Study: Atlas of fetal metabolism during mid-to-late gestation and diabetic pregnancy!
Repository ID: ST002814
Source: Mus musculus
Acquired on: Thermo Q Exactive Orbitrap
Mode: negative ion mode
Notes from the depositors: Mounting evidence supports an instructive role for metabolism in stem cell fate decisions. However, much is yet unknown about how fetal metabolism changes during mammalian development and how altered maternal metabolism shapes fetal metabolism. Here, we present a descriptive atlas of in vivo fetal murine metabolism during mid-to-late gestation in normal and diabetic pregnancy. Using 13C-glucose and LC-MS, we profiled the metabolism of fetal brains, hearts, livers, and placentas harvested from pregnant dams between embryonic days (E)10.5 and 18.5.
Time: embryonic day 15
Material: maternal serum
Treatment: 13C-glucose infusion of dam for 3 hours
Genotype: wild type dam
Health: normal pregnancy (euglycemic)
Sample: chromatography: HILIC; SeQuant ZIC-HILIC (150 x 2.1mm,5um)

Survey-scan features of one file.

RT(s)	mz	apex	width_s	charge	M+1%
650	191.0298	3.5e5	16	-	-
650	175.0233	2.3e5	16	-	-
650	191.0538	2.2e5	19	1	24
650	192.0286	1.8e5	16	-	-
650	191.0323	1.8e5	13	-	-
650	191.0401	1.7e5	13	-	-
650	619.0348	1.6e5	16	-	-
650	421.0008	1.4e5	16	-	-
650	621.0413	1.3e5	16	1	56
650	620.0376	1.2e5	16	-	-
650	293.9960	1.2e5	20	1	24
650	264.9508	1.1e5	40	-	-
650	422.0038	1.1e5	16	-	-
650	402.1053	9.6e4	19	1	36
650	524.9851	9.1e4	16	1	49
650	95.0046	8.4e4	19	-	-
650	407.0028	6.0e4	16	-	-
650	505.0092	5.8e4	16	-	-
650	428.0118	5.2e4	23	-	-
650	216.0186	5.2e4	16	-	-
650	526.9917	3.8e4	16	-	-
650	250.9851	3.7e4	19	-	-
650	526.9480	3.6e4	13	-	-
650	213.0769	2.7e4	77	-	-
650	112.0387	2.4e4	81	-	-
650	409.0093	2.4e4	13	-	-
650	718.0140	2.1e4	13	-	-
650	269.2475	1.8e4	63	-	-
650	114.9563	1.7e4	373	-	-
653	190.9919	5.5e5	20	-	-
653	191.0353	1.5e5	29	-	-
653	189.1234	1.1e5	20	-	-
653	427.0081	1.1e5	23	-	-
653	94.9913	4.5e4	16	-	-
653	338.9867	3.9e4	20	-	-
653	429.0148	3.7e4	23	-	-
653	169.0105	3.6e4	29	-	-
653	184.9509	3.0e4	26	-	-
653	325.1828	2.0e4	376	-	-
653	442.9825	1.8e4	20	-	-
653	296.9812	1.7e4	26	-	-
653	110.0231	1.5e4	373	-	-
657	213.0002	5.1e5	40	1	25
657	310.9771	2.3e5	26	1	20
657	408.9542	6.3e4	26	-	-
657	228.9740	5.8e4	36	-	-
657	413.0140	4.4e4	13	-	-
657	448.9904	2.4e4	13	-	-
660	131.0809	5.3e5	16	1	7
660	234.9823	1.3e5	34	1	25
660	332.9588	8.1e4	34	1	29
660	246.9905	4.7e4	17	-	-
660	424.0877	3.0e4	27	1	44
660	367.0715	2.9e4	13	-	-
660	250.9560	2.6e4	27	-	-
663	251.0402	1.4e5	13	-	-
663	171.0734	7.6e4	13	-	-
663	273.0223	4.1e4	17	-	-
663	313.0637	2.9e4	41	-	-
663	370.9984	2.5e4	10	-	-
663	254.9119	2.2e4	86	-	-
663	161.0917	2.2e4	20	-	-
663	118.9404	2.1e4	59	-	-
663	430.9362	1.8e4	24	-	-
663	230.9851	1.6e4	66	-	-
663	313.0144	1.5e4	17	-	-
667	131.0333	2.7e4	383	-	-
667	216.1339	1.5e4	13	-	-
670	274.9751	3.4e4	41	-	-
670	354.9407	2.0e4	27	-	-
677	187.1187	5.4e4	21	-	-
680	94.9913	5.8e4	27	-	-
680	261.0063	3.3e4	21	-	-
680	166.0497	2.8e4	105	-	-
680	129.9986	2.1e4	112	-	-
684	159.1122	2.0e5	18	1	7
684	279.0715	1.2e5	21	-	-
684	199.1048	6.7e4	18	-	-
684	243.0950	4.8e4	18	-	-
684	301.0533	4.0e4	21	-	-
684	265.0770	3.9e4	18	-	-
684	386.0320	2.5e4	18	-	-
684	305.0693	2.2e4	18	-	-
684	341.0454	1.7e4	18	-	-
684	399.0299	1.7e4	14	-	-
687	162.8917	3.5e4	29	-	-
691	174.9454	1.1e5	89	-	-
691	240.8694	4.9e4	25	-	-
691	238.8688	3.4e4	25	-	-
691	237.8698	3.1e4	25	-	-
691	234.8707	2.9e4	25	-	-
691	184.9511	2.8e4	52	-	-
691	252.9231	2.5e4	72	-	-
691	156.8933	2.3e4	25	-	-
691	160.8909	2.3e4	29	-	-
691	159.8923	2.2e4	29	-	-
691	242.8714	2.0e4	25	-	-
691	239.8701	1.9e4	21	-	-
691	236.8687	1.8e4	18	-	-
691	161.8924	1.7e4	29	-	-
694	248.0222	9.6e4	21	1	19
694	182.9546	8.4e4	82	-	-
694	236.9201	3.0e4	42	-	-
694	180.9507	2.9e4	59	-	-
694	204.0319	2.8e4	25	-	-
694	134.9714	2.7e4	49	-	-
694	214.9382	1.9e4	46	-	-
698	136.9605	6.4e4	56	-	-
698	196.9274	4.6e4	52	-	-
698	286.0118	4.0e4	56	-	-
698	260.8912	2.4e4	42	-	-
698	182.9811	2.1e4	21	-	-
698	244.9045	2.1e4	36	-	-
698	312.0098	1.9e4	28	-	-
698	294.9031	1.7e4	53	-	-
698	220.8982	1.7e4	46	-	-
702	158.9424	1.3e5	52	-	-
702	188.9378	1.3e5	46	-	-
702	118.9499	1.1e5	59	-	-
702	182.9371	8.8e4	15	-	-
702	224.9144	7.9e4	39	-	-
702	206.0453	7.5e4	62	-	-
702	228.9305	6.1e4	35	-	-
702	204.9117	5.9e4	42	-	-
702	250.9465	4.4e4	56	-	-
702	328.9235	3.9e4	46	-	-
702	320.8940	3.4e4	28	-	-
702	184.9341	3.1e4	59	-	-
702	264.9072	2.9e4	28	-	-
702	174.9162	2.5e4	49	-	-
702	238.9091	2.5e4	46	-	-
702	240.8884	2.4e4	36	-	-
702	290.0280	2.3e4	42	-	-
702	194.9388	2.2e4	46	-	-
702	272.0175	1.9e4	42	-	-
702	307.9937	1.9e4	39	-	-
702	134.9238	1.7e4	52	-	-
705	122.9659	2.0e5	56	-	-
705	184.9662	9.1e4	69	-	-
705	140.9765	7.9e4	50	-	-
705	250.0354	6.5e4	59	-	-
705	166.9558	5.1e4	63	-	-
705	206.9484	4.6e4	42	-	-
705	138.9398	4.4e4	53	-	-
705	254.9179	2.5e4	42	-	-
705	314.8851	2.4e4	35	-	-
705	300.9014	1.9e4	35	-	-
705	400.8591	1.6e4	28	-	-
705	360.8674	1.6e4	32	-	-
705	260.9277	1.5e4	36	-	-
705	162.9589	1.5e4	25	-	-
709	231.9908	1.2e5	24	1	7
709	298.9122	7.3e4	35	1	16
709	323.1444	4.6e4	21	-	-
709	394.0761	3.9e4	24	-	-
709	485.1963	1.9e4	14	-	-
709	280.9016	1.7e4	32	-	-
709	360.8863	1.5e4	21	-	-
712	182.9303	4.0e4	24	-	-
712	88.0388	3.9e4	203	-	-
716	287.0377	8.4e4	17	-	-
716	153.0652	8.0e4	28	-	-
716	182.9962	2.9e4	54	-	-
716	135.0547	2.3e4	21	-	-
716	303.0116	1.8e4	14	-	-
719	246.9905	1.9e5	17	1	8
719	291.0539	6.8e4	37	-	-
719	267.0355	4.4e4	33	-	-
719	191.0898	2.3e4	47	-	-
719	196.8931	2.2e4	33	-	-
719	359.1054	1.8e4	23	-	-
719	381.0875	1.7e4	27	-	-
719	156.0651	1.6e4	333	-	-
722	251.0613	1.3e5	33	-	-
722	385.0144	9.5e4	27	-	-
722	194.9449	8.4e4	89	-	-
722	269.0720	8.3e4	30	-	-
722	476.1430	4.6e4	27	-	-
722	343.0328	4.2e4	30	-	-
722	435.1218	2.8e4	23	-	-
722	305.0614	2.8e4	31	-	-
722	428.9949	2.2e4	23	-	-
722	118.9252	2.2e4	30	-	-
722	185.0801	2.0e4	376	-	-
722	192.9100	1.9e4	44	-	-
722	135.9434	1.6e4	334	-	-
722	644.2292	1.6e4	16	-	-
726	237.1232	4.4e5	366	1	13
726	291.2026	4.4e5	16	1	12
726	229.0792	3.8e5	23	1	8
726	169.0966	3.5e5	26	1	8
726	353.1766	2.9e5	23	1	13
726	433.1426	2.9e5	23	1	13
726	243.0739	2.6e5	20	1	7
726	481.2708	2.3e5	16	1	18
726	329.1581	1.6e5	16	-	-
726	216.9270	1.3e5	79	-	-
726	397.1661	1.3e5	20	1	15
726	356.1845	1.2e5	23	1	15
726	308.0561	1.1e5	86	-	-
726	419.1482	9.9e4	23	1	14
726	281.0297	9.5e4	23	-	-
726	182.8963	9.2e4	63	-	-
726	334.1403	8.7e4	23	-	-
726	117.9270	8.6e4	30	-	-
726	479.2755	7.1e4	16	-	-
726	521.2631	6.2e4	20	-	-
726	245.0533	6.0e4	26	-	-
726	591.1219	5.9e4	16	1	22
726	278.9195	5.6e4	40	-	-
726	601.2295	5.6e4	20	-	-
726	115.9190	5.5e4	26	-	-
726	223.0866	5.5e4	33	1	18
726	199.0683	5.4e4	23	-	-
726	449.1167	5.0e4	23	-	-
726	245.0222	5.0e4	23	-	-
726	285.0919	4.9e4	16	-	-
726	447.0061	4.6e4	26	-	-
726	165.0627	4.4e4	23	-	-
726	96.0075	4.2e4	386	-	-
726	176.9344	4.2e4	89	-	-
726	425.0236	3.9e4	23	-	-
726	120.0108	3.9e4	60	-	-
726	356.8964	3.5e4	58	-	-
726	181.0575	3.4e4	23	-	-
726	293.1747	3.4e4	383	-	-
726	615.0928	3.4e4	23	-	-
726	574.0681	3.0e4	26	-	-
726	198.9161	2.9e4	79	-	-
726	325.1604	2.8e4	23	-	-
726	513.1444	2.8e4	16	-	-
726	143.0809	2.7e4	26	-	-
726	524.2707	2.7e4	16	-	-
726	344.0617	2.6e4	23	-	-
726	157.0489	2.4e4	376	-	-
726	381.2013	2.4e4	149	-	-
726	203.0555	2.4e4	20	-	-
726	188.0915	2.2e4	33	-	-
726	553.1007	2.2e4	23	-	-
726	173.0916	2.1e4	23	-	-
726	504.9839	2.0e4	26	-	-
726	216.9176	1.8e4	31	-	-
726	546.2516	1.8e4	16	-	-
726	307.1497	1.8e4	79	-	-
726	400.9877	1.7e4	23	-	-
726	559.2412	1.7e4	16	-	-
726	341.0438	1.7e4	23	-	-
726	429.1581	1.7e4	16	-	-
726	535.1260	1.7e4	16	-	-
726	286.9326	1.6e4	76	-	-
726	617.2024	1.6e4	13	-	-
726	171.0761	1.6e4	310	-	-
726	226.1072	1.6e4	113	-	-
726	336.8859	1.6e4	27	-	-
726	277.9229	1.5e4	37	-	-
726	251.9615	1.5e4	35	-	-
729	145.0787	3.7e5	16	-	-
729	145.0904	3.0e5	20	-	-
729	146.0937	2.7e5	16	-	-
729	241.0849	1.7e5	26	-	-
729	345.0581	1.4e5	20	1	11
729	182.9380	9.0e4	33	-	-
729	96.9584	8.9e4	20	-	-
729	423.0354	8.9e4	20	-	-
729	145.0888	8.6e4	23	-	-
729	306.0752	8.2e4	37	-	-
729	154.0604	7.7e4	26	-	-
729	351.1813	7.2e4	26	-	-
729	270.0067	6.4e4	20	-	-
729	497.2447	5.4e4	16	-	-
729	413.1387	5.0e4	23	-	-
729	138.9859	4.6e4	113	-	-
729	327.0478	4.2e4	20	-	-
729	201.0632	3.9e4	23	-	-
729	184.9864	3.7e4	98	-	-
729	369.1506	3.6e4	23	-	-
729	114.9324	3.3e4	37	-	-
729	195.0497	3.1e4	33	-	-
729	545.2468	3.0e4	20	-	-
729	349.0295	2.9e4	30	-	-
729	172.1078	2.9e4	13	-	-
729	524.9827	2.9e4	26	-	-
729	184.9515	2.8e4	76	-	-
729	285.0148	2.5e4	23	-	-
729	595.0931	2.4e4	20	-	-
729	649.3576	2.4e4	16	-	-
729	587.2348	2.3e4	20	-	-
729	475.1332	2.1e4	23	-	-
729	258.9905	2.1e4	13	-	-
729	338.8854	2.0e4	48	-	-
729	184.0596	2.0e4	294	-	-
729	377.1602	1.8e4	23	-	-
729	307.0735	1.8e4	13	-	-
729	314.9042	1.8e4	82	-	-
729	422.0386	1.8e4	16	-	-
729	276.8938	1.8e4	76	-	-
729	159.0648	1.8e4	377	-	-
729	405.0246	1.7e4	16	-	-
729	100.9320	1.7e4	20	-	-
729	88.9864	1.7e4	260	-	-
729	94.9697	1.6e4	20	-	-
729	281.2475	1.6e4	217	-	-
729	170.0807	1.5e4	319	-	-
729	511.1183	1.5e4	23	-	-
733	319.0619	4.8e5	26	1	9
733	194.9043	2.8e5	60	-	-
733	145.0516	8.3e4	17	-	-
733	118.0493	5.3e4	57	-	-
733	427.0064	5.0e4	33	-	-
733	195.9043	4.3e4	64	-	-
733	455.1253	3.1e4	30	-	-
733	145.1081	3.1e4	20	-	-
733	445.0169	2.6e4	26	-	-
733	238.1072	2.6e4	373	-	-
733	457.0178	2.4e4	26	-	-
733	367.0400	2.1e4	26	-	-
733	293.0779	2.1e4	17	-	-
733	104.9985	2.0e4	169	-	-
733	260.9089	1.9e4	69	-	-
733	351.0184	1.8e4	26	-	-
733	397.0387	1.7e4	23	-	-
733	596.0496	1.5e4	27	-	-
736	183.0291	9.1e4	20	-	-
736	185.0264	3.0e4	98	-	-
736	307.0277	1.8e4	30	-	-
736	389.0220	1.8e4	30	-	-
736	417.1530	1.7e4	23	-	-
736	126.0544	1.5e4	306	-	-
739	182.8985	6.1e4	16	-	-
739	182.9793	2.9e4	30	-	-
739	200.9413	2.5e4	65	-	-
739	466.9986	2.1e4	16	-	-
739	301.0640	1.8e4	33	-	-
742	298.9122	7.4e4	20	1	17
746	188.9378	5.7e4	17	-	-
746	363.1724	3.9e4	17	-	-
746	272.9912	3.3e4	20	-	-
746	319.2086	1.6e4	20	-	-
749	341.1902	1.3e5	20	1	16
749	453.0294	1.6e4	27	-	-
752	293.0620	1.6e5	30	1	9
752	173.0773	1.1e5	24	-	-
752	182.9870	8.5e4	14	-	-
752	173.1258	7.2e4	30	-	-
752	667.4307	2.9e4	17	-	-
752	184.9516	2.7e4	95	-	-
752	377.0356	2.6e4	34	-	-
752	395.0460	1.9e4	27	-	-
752	321.0835	1.6e4	24	-	-
756	695.4365	2.2e5	17	1	36
756	391.1783	1.7e5	24	1	18
756	445.1910	1.4e5	24	1	18
756	178.0582	1.2e5	27	1	8
756	384.1905	1.2e5	27	1	16
756	182.8964	9.5e4	20	-	-
756	717.4183	9.1e4	17	-	-
756	182.9555	8.6e4	181	-	-
756	385.1703	7.1e4	24	-	-
756	583.3255	5.6e4	17	-	-
756	641.2845	4.6e4	17	-	-
756	489.1546	3.9e4	24	-	-
756	739.4001	3.9e4	14	-	-
756	184.9527	2.2e4	93	-	-
756	435.1676	2.2e4	17	-	-
756	663.2661	2.1e4	17	-	-
756	529.1643	1.9e4	17	-	-
756	629.1239	1.7e4	17	-	-
756	732.4126	1.6e4	14	-	-
756	569.1570	1.6e4	17	-	-
759	543.3070	2.2e5	17	1	25
759	271.0802	2.2e5	30	1	8
759	174.1004	1.8e5	24	1	11
759	173.1281	1.4e5	17	-	-
759	173.0425	1.2e5	20	-	-
759	182.9897	1.1e5	259	-	-
759	565.2888	1.1e5	17	1	25
759	257.0856	1.1e5	27	1	12
759	173.0967	9.7e4	20	-	-
759	619.3020	9.6e4	17	1	21
759	173.0800	9.4e4	24	-	-
759	156.0762	9.0e4	24	-	-
759	173.1106	8.1e4	20	-	-
759	467.1728	8.0e4	24	1	19
759	211.0588	7.6e4	30	-	-
759	373.0642	7.5e4	30	1	15
759	182.9378	7.0e4	20	-	-
759	558.3013	4.3e4	20	-	-
759	251.0929	4.3e4	23	-	-
759	241.0010	3.9e4	24	-	-
759	475.1598	3.5e4	24	-	-
759	173.0718	3.4e4	17	-	-
759	407.1519	3.0e4	20	-	-
759	173.1120	2.8e4	31	-	-
759	184.9344	2.8e4	77	-	-
759	433.1724	2.5e4	17	-	-
759	547.1754	2.3e4	20	-	-
759	580.2832	2.3e4	20	-	-
759	587.2710	2.3e4	17	-	-
759	94.9544	1.8e4	168	-	-
759	182.9984	1.8e4	24	-	-
